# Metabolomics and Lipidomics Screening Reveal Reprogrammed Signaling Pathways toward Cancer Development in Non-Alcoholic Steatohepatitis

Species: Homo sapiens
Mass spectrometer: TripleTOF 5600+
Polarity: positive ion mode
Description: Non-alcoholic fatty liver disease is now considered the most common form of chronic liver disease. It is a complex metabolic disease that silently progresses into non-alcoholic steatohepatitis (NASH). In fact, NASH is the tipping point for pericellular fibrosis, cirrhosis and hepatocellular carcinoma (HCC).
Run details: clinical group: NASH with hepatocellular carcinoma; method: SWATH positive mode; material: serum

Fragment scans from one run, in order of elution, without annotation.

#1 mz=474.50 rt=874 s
moz: [215.1781,321.2560,339.2677,340.2706,341.0142,414.2975,415.3030,416.3052,432.3087,433.3109,445.1184,450.3206,451.3235,472.3009]
rel_int: [47,113,170,104,60,1000,517,110,214,112,46,346,130,260]

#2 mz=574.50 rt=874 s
moz: [180.1030,303.1740,351.2936,387.3174,425.1383,454.2721,510.2620,526.2357,541.4011,558.4160,559.4219,565.3219,570.3173,572.4011]
rel_int: [378,498,354,389,435,431,448,748,676,1000,406,344,355,357]

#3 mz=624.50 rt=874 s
moz: [299.1412,355.0691,356.0696,571.2657,601.2972,602.1548,602.3152,606.2917,610.1827,611.2149,612.1914,613.1902,613.3047,617.2598]
rel_int: [186,676,172,159,309,206,205,275,722,1000,230,217,256,336]

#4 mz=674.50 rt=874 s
moz: [302.2120,409.1576,425.1312,429.0917,526.2255,651.3544,655.2014,655.2863,656.2499,657.2870,658.2850,659.2966,671.3056,672.2690]
rel_int: [230,186,149,161,287,388,140,135,157,1000,226,204,200,132]

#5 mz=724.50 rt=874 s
moz: [409.1596,410.1642,425.1299,426.1373,526.2410,528.2286,703.3333,711.4017,712.3683,713.3627,715.3519,717.2069,717.3399,721.3129]
rel_int: [1000,260,463,126,136,116,126,196,126,100,112,127,116,97]

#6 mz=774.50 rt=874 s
moz: [120.0789,387.1821,388.1841,404.2054,409.1622,410.1639,411.1683,416.2144,425.1348,752.3874,758.2206,759.2302,765.3741,768.9224]
rel_int: [69,205,39,148,1000,374,44,57,49,33,36,46,36,35]

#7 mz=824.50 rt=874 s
moz: [120.0793,416.2108,425.1346,426.1425,427.1369,428.1372,811.2970]
rel_int: [28,21,1000,583,133,26,22]

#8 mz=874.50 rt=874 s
moz: [120.0804,136.0745,248.1258,398.1954,409.1612,410.1663,414.3018,416.2153,425.1365,426.1371,450.3247,488.2794,816.4259,858.4636]
rel_int: [329,259,169,149,510,147,143,324,1000,240,245,147,204,247]

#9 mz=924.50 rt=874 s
moz: [120.0794,136.0739,147.0756,248.1224,288.1524,398.1948,416.2120,472.2999,488.2734,489.2762,684.3245,702.3462,921.6040,922.6249]
rel_int: [607,462,276,310,300,262,977,295,1000,337,243,510,418,286]

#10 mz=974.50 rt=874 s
moz: [120.0805,136.0750,147.0755,248.1242,270.1446,288.1544,398.1992,416.2144,417.2134,526.2366,556.2693,574.2817,702.3408,815.4225]
rel_int: [459,387,237,386,238,340,330,1000,314,206,234,239,586,235]

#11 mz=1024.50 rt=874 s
moz: [120.0798,136.0738,147.0743,248.1223,270.1417,288.1521,398.2006,416.2115,417.2141,556.2703,574.2849,702.3419,703.3436,816.4102]
rel_int: [334,270,202,279,202,410,178,1000,193,197,228,519,241,162]

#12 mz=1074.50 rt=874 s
moz: [120.0792,136.0749,147.0739,248.1226,288.1534,398.2020,416.2132,417.2115,544.2736,645.3212,684.3304,702.3434,703.3430,815.4238]
rel_int: [186,172,180,215,418,223,1000,260,171,170,177,564,183,204]

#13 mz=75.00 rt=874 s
moz: [51.0228,53.0021,53.0386,55.0547,56.0486,59.0491,60.0536,60.0795,61.0396,65.0378,69.0444,70.0628,72.0776]
rel_int: [34,234,51,52,72,1000,91,65,179,38,305,50,100]

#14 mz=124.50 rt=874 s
moz: [58.0654,59.0477,59.0728,65.0390,72.0819,73.0648,77.0382,81.0688,91.0547,103.0561,107.0632,118.0869,121.0325,122.0917]
rel_int: [741,385,208,369,181,246,289,229,212,141,170,1000,271,209]

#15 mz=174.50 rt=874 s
moz: [55.0533,67.0515,84.9575,93.0639,95.0832,105.0700,112.8964,118.0624,130.0695,133.0633,135.0411,149.0221,158.1523,161.0982]
rel_int: [217,348,417,264,250,236,301,210,242,245,349,541,1000,223]

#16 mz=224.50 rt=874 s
moz: [69.0680,93.0680,95.0844,129.0676,141.0018,149.0220,150.0264,159.0637,165.0547,177.1265,205.1567,207.1624,217.1065,220.1757]
rel_int: [255,270,299,308,228,1000,269,336,229,224,657,317,371,242]

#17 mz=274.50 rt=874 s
moz: [57.0688,67.0531,81.0680,95.0835,121.0273,131.0817,133.1003,149.0223,150.0249,201.0461,205.0845,256.2984,261.2225,262.2278]
rel_int: [55,41,47,47,41,36,42,1000,134,57,59,109,73,35]

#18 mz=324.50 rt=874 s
moz: [67.0538,81.0695,95.0846,109.0992,113.0593,133.1003,135.1171,243.2101,261.2181,277.2182,279.2322,280.2365,297.2428,314.3413]
rel_int: [44,52,52,46,158,55,57,48,106,45,1000,332,222,168]

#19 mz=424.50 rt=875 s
moz: [105.0682,121.0632,129.0531,147.0641,267.1213,321.2541,339.2661,387.1780,388.1827,409.1597,410.1654,414.2978,415.3025,416.3137]
rel_int: [1000,609,101,124,246,104,179,504,336,512,160,751,225,158]

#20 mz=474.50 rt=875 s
moz: [321.2564,339.2646,340.2679,341.0166,414.2978,415.3025,416.3062,429.0887,432.3078,433.3098,445.1164,450.3195,451.3195,472.3001]
rel_int: [98,198,89,67,1000,569,112,64,195,93,57,225,138,488]

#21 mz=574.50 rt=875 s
moz: [180.1031,301.1531,303.1670,345.2792,363.2869,510.2650,526.2264,541.3903,555.2479,558.4276,559.4221,561.3199,564.3566,565.3511]
rel_int: [470,489,479,479,558,634,1000,654,458,909,460,448,436,436]

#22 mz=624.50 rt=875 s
moz: [355.0723,356.0691,526.2371,571.2580,601.3083,602.1592,606.2897,610.1891,611.2349,612.1812,613.1908,613.3047,617.2620,618.2618]
rel_int: [542,200,189,269,314,315,331,705,1000,431,187,365,460,212]

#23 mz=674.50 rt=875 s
moz: [285.1843,302.2155,409.1621,425.1319,429.0929,526.2333,527.2371,651.3527,652.3434,657.2908,658.2966,659.3110,661.3716,670.3271]
rel_int: [129,194,197,196,139,293,126,254,202,1000,302,365,145,141]

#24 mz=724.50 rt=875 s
moz: [184.0722,409.1613,410.1623,425.1325,426.1365,427.1389,526.2315,701.3583,702.3400,708.4191,717.3597,719.2276,719.3822,720.3261]
rel_int: [86,1000,221,728,146,71,132,91,156,79,108,86,92,80]

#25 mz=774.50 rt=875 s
moz: [120.0799,136.0761,387.1785,388.1830,404.2050,405.2115,409.1599,410.1649,411.1632,416.2118,425.1400,472.2998,759.2438,760.2264]
rel_int: [54,35,288,63,146,53,1000,345,38,43,80,42,43,31]

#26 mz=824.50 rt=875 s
moz: [120.0798,136.0726,416.2148,425.1343,426.1380,427.1375,428.1388,811.3102,812.3220]
rel_int: [28,20,23,1000,355,170,31,29,21]

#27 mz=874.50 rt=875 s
moz: [120.0803,136.0749,248.1249,288.1545,409.1604,414.2943,416.2131,425.1356,426.1357,450.3214,488.2772,702.3359,858.4753,859.4803]
rel_int: [422,299,169,189,541,166,449,1000,188,246,161,197,251,287]

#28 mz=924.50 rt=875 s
moz: [120.0798,136.0761,147.0763,248.1240,288.1519,416.2074,472.3005,488.2735,489.2818,702.3394,913.2144,916.5341,921.2487,921.6537]
rel_int: [653,476,231,348,422,937,269,1000,295,476,262,244,249,427]

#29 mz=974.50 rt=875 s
moz: [120.0783,136.0740,147.0746,248.1230,270.1439,288.1542,398.1962,416.2108,417.2180,556.2741,702.3420,815.4161,816.4064,970.9844]
rel_int: [449,424,273,323,191,352,248,1000,265,159,514,187,173,162]

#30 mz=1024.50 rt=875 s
moz: [120.0789,136.0739,147.0748,248.1236,288.1526,398.1949,416.2109,417.2129,556.2676,574.2762,645.3145,702.3353,1019.5094,1022.7685]
rel_int: [295,248,217,270,378,259,1000,289,206,154,178,598,168,152]
